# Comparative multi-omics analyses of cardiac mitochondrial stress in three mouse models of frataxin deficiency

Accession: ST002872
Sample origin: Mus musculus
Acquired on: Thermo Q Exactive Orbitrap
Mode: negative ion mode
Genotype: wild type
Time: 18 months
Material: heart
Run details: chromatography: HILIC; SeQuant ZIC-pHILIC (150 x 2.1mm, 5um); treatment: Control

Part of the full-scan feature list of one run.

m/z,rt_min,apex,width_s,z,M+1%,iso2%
261.131,9.94,5.1e6,10,1,8,1
392.201,9.94,1.5e6,10,1,12,2
654.340,9.94,5.5e5,13,1,24,5
166.039,9.94,3.4e5,16,-,-,-
131.046,9.94,3.3e5,10,-,-,-
88.040,9.96,3.9e7,11,1,3,-
785.409,9.96,4.1e5,13,1,30,-
119.035,9.98,5.0e6,594,-,-,-
131.059,9.98,7.9e5,7,-,-,-
89.024,10.00,4.6e6,14,-,-,-
112.052,10.00,3.5e6,33,1,5,-
168.005,10.02,2.7e6,5,1,7,-
212.065,10.02,8.4e5,27,-,-,-
124.999,10.02,6.2e5,5,-,-,-
135.971,10.02,6.1e5,38,-,-,-
125.018,10.04,9.4e5,11,1,3,-
228.081,10.04,6.6e5,11,1,10,6
154.062,10.06,2.9e7,10,1,7,1
118.051,10.06,2.2e7,10,1,5,1
109.004,10.06,3.2e6,18,-,-,-
298.114,10.06,9.6e5,10,1,11,-
334.125,10.06,4.8e5,10,1,13,-
155.059,10.06,3.2e5,10,-,-,-
155.002,10.08,1.2e6,117,-,-,-
128.035,10.08,1.1e6,13,-,-,-
309.132,10.08,6.4e5,7,1,13,-
307.113,10.08,4.5e5,7,1,12,-
126.031,10.08,3.7e5,82,-,-,-
122.976,10.10,3.8e5,55,-,-,-
96.970,10.10,3.1e5,13,-,-,-
215.033,10.12,1.3e6,7,1,6,33
277.059,10.12,3.0e5,6,-,-,-
172.958,10.14,3.7e5,7,-,-,-
208.934,10.14,3.4e5,6,-,-,-
170.997,10.14,3.0e5,12,-,-,-
279.077,10.16,5.5e5,7,1,11,5
297.972,10.18,8.1e5,7,-,-,-
145.062,10.20,7.5e5,5,-,-,-
287.052,10.20,3.6e5,10,1,11,-
89.024,10.22,4.2e6,23,-,-,-
245.043,10.22,3.9e6,10,1,6,2
88.004,10.24,8.3e5,5,-,-,-
75.009,10.24,6.5e5,14,1,3,-
108.012,10.26,1.1e6,10,1,2,-
79.957,10.30,1.8e6,6,-,-,-
292.036,10.30,9.3e5,13,1,10,4
165.040,10.32,1.0e6,16,-,-,-
206.010,10.32,4.0e5,20,-,-,-
123.999,10.32,3.5e5,14,-,-,-
109.004,10.34,2.2e6,6,-,-,-
124.043,10.34,1.2e6,5,-,-,-
124.000,10.36,8.9e5,13,-,-,-
167.021,10.36,7.5e5,14,-,-,-
135.030,10.38,5.2e6,15,1,4,-
128.035,10.38,1.2e6,8,-,-,-
124.007,10.40,4.8e8,12,1,0,5
249.022,10.40,7.0e7,11,1,4,9
125.010,10.40,1.1e7,12,-,-,-
499.051,10.40,8.8e6,8,1,11,16
125.007,10.40,3.5e6,12,1,4,15
79.957,10.40,2.9e6,9,-,-,-
624.066,10.40,2.9e6,8,1,17,23
749.080,10.40,1.9e6,8,1,19,28
125.004,10.40,1.6e6,13,1,9,32
127.051,10.40,1.6e6,5,-,-,-
874.095,10.40,1.2e6,11,1,35,30
374.036,10.40,8.5e5,8,-,-,-
250.020,10.40,5.5e5,9,-,-,-
999.109,10.40,4.4e5,14,-,-,-
88.004,10.42,8.0e5,19,-,-,-
124.003,10.44,2.2e6,5,-,-,-
123.972,10.44,1.1e6,9,-,-,-
145.055,10.44,5.7e5,6,-,-,-
145.062,10.47,1.1e8,9,1,0,1
146.065,10.47,5.9e6,11,1,2,-
146.059,10.47,7.7e5,11,-,-,-
127.051,10.49,2.9e6,7,1,6,-
112.052,10.49,2.3e6,23,-,-,-
270.076,10.49,1.5e6,11,1,9,4
119.976,10.49,6.7e5,11,-,-,-
291.131,10.49,6.1e5,8,1,11,-
179.056,10.49,5.5e5,9,1,6,-
125.035,10.49,3.3e5,11,-,-,-
403.555,10.49,3.2e5,12,2,37,-
378.097,10.53,5.6e5,10,-,-,-
503.112,10.53,3.5e5,8,1,19,-
119.976,10.55,7.0e5,11,-,-,-
382.075,10.55,3.9e5,10,1,12,-
292.058,10.55,3.6e5,11,-,-,-
271.004,10.57,1.5e6,8,1,4,9
297.972,10.59,4.8e5,9,-,-,-
468.139,10.59,3.8e5,11,1,18,-
324.016,10.59,3.0e5,11,-,-,-
109.004,10.64,2.8e6,62,-,-,-
308.099,10.64,3.2e5,15,1,16,-
181.966,10.64,3.2e5,11,-,-,-
122.976,10.64,3.1e5,17,-,-,-
110.976,10.66,1.1e6,9,-,-,-
96.970,10.68,2.7e6,6,-,-,-
80.965,10.68,4.4e5,10,-,-,-
294.993,10.68,3.2e5,15,-,-,-
572.080,10.70,1.1e6,13,1,18,4
170.997,10.70,3.9e5,39,1,8,-
787.116,10.70,3.7e5,12,1,31,12
134.895,10.72,1.2e6,23,-,-,-
226.996,10.72,5.7e5,22,1,6,32
173.009,10.72,5.3e5,26,1,7,-
136.892,10.72,3.6e5,23,-,-,-
126.020,10.72,3.4e5,28,-,-,-
144.030,10.72,3.1e5,22,-,-,-
276.979,10.74,5.3e5,9,-,-,-
131.046,10.76,1.3e7,10,1,5,-
662.102,10.76,4.2e6,13,1,24,6
199.001,10.76,1.7e6,18,1,5,-
379.101,10.76,1.4e6,10,1,13,31
179.056,10.76,1.0e6,8,1,6,-
113.036,10.76,9.8e5,11,1,3,-
114.020,10.76,5.8e5,15,-,-,-
166.975,10.76,5.1e5,18,-,-,-
331.072,10.76,4.7e5,16,1,12,-
167.023,10.76,3.3e5,6,-,-,-
143.046,10.76,3.2e5,24,-,-,-
74.025,10.78,5.6e5,16,-,-,-
104.035,10.80,5.0e6,4,-,-,-
225.099,10.80,2.2e6,10,1,10,-
116.046,10.80,3.4e5,7,-,-,-
124.007,10.82,1.0e7,12,-,-,-
96.970,10.82,6.2e6,10,1,1,34
698.078,10.82,4.8e6,11,1,26,36
377.085,10.82,3.6e6,12,1,14,29
540.054,10.82,3.5e6,10,1,17,-
195.051,10.82,2.0e6,13,1,6,-
576.030,10.82,1.9e6,10,1,17,32
211.001,10.82,7.9e5,7,1,7,-
993.655,10.82,5.7e5,10,2,74,-
161.057,10.82,4.4e5,8,-,-,-
130.062,10.82,3.8e5,11,-,-,-
229.083,10.82,3.4e5,12,1,9,-
662.603,10.82,3.4e5,11,-,-,-
321.130,10.82,3.1e5,8,-,-,-
208.935,10.84,6.4e6,12,-,-,-
214.049,10.84,5.4e6,7,1,6,1
210.931,10.84,2.7e6,11,-,-,-
154.062,10.84,9.2e5,12,1,7,-
246.057,10.84,5.3e5,10,-,-,-
720.060,10.84,3.6e5,17,1,28,38
148.061,10.84,3.3e5,10,-,-,-
174.947,10.84,2.9e5,11,-,-,-
209.934,10.86,6.4e5,12,1,11,37
125.001,10.86,4.8e5,8,-,-,-
286.912,10.86,3.7e5,10,-,-,-
165.040,10.88,3.2e6,11,1,6,1
105.039,10.88,8.1e5,7,-,-,-
92.928,10.88,7.4e5,11,-,-,-
140.012,10.88,6.0e5,7,-,-,-
94.925,10.88,5.0e5,10,-,-,-
132.946,10.88,3.2e5,10,-,-,-
72.009,10.88,3.1e5,7,-,-,-
174.088,10.90,1.4e7,8,1,6,1
89.024,10.90,4.7e6,8,-,-,-
131.083,10.90,3.6e6,10,1,5,-
210.065,10.90,2.6e6,7,1,6,34
129.019,10.90,2.4e6,30,1,6,-
88.004,10.90,1.0e6,54,-,-,-
306.077,10.90,4.9e5,13,1,12,-
318.076,10.90,3.1e5,8,1,17,-
237.124,10.90,3.0e5,16,-,-,-
117.019,10.92,8.5e5,70,-,-,-
75.009,10.92,7.4e5,58,-,-,-
134.047,10.92,7.4e5,311,-,-,-
254.015,10.92,3.4e5,7,-,-,-
256.013,10.92,3.3e5,8,-,-,-
130.957,10.94,8.4e5,6,-,-,-
87.009,10.94,7.1e5,66,-,-,-
305.045,10.94,4.5e5,18,-,-,-
132.954,10.94,3.3e5,6,-,-,-
89.024,10.98,4.5e6,13,-,-,-
424.033,10.98,8.4e5,18,1,15,-
521.151,10.98,7.0e5,8,1,20,-
404.014,10.98,5.2e5,7,1,10,31
471.070,10.98,3.2e5,11,1,15,-
360.087,11.04,4.2e5,13,1,16,-
715.101,11.04,3.2e5,18,1,24,-
272.045,11.06,3.4e5,13,1,9,-
346.056,11.10,8.2e7,12,1,10,2
693.119,11.10,8.6e6,12,1,23,6
664.118,11.10,5.2e5,12,1,20,7
77.016,11.10,3.7e5,12,-,-,-
286.060,11.12,6.9e5,13,1,10,6
538.083,11.12,5.6e5,12,1,17,-
428.059,11.12,4.2e5,14,1,14,-
346.073,11.14,4.0e5,12,-,-,-
529.122,11.14,3.9e5,11,1,18,-
242.080,11.16,3.1e6,11,1,7,1
168.043,11.16,1.4e6,11,1,4,-
89.024,11.18,4.0e6,24,-,-,-
653.140,11.24,2.0e6,10,1,24,7
306.076,11.32,3.4e7,13,1,11,4
613.160,11.32,9.1e5,8,1,27,10
324.094,11.34,1.8e6,12,1,13,3
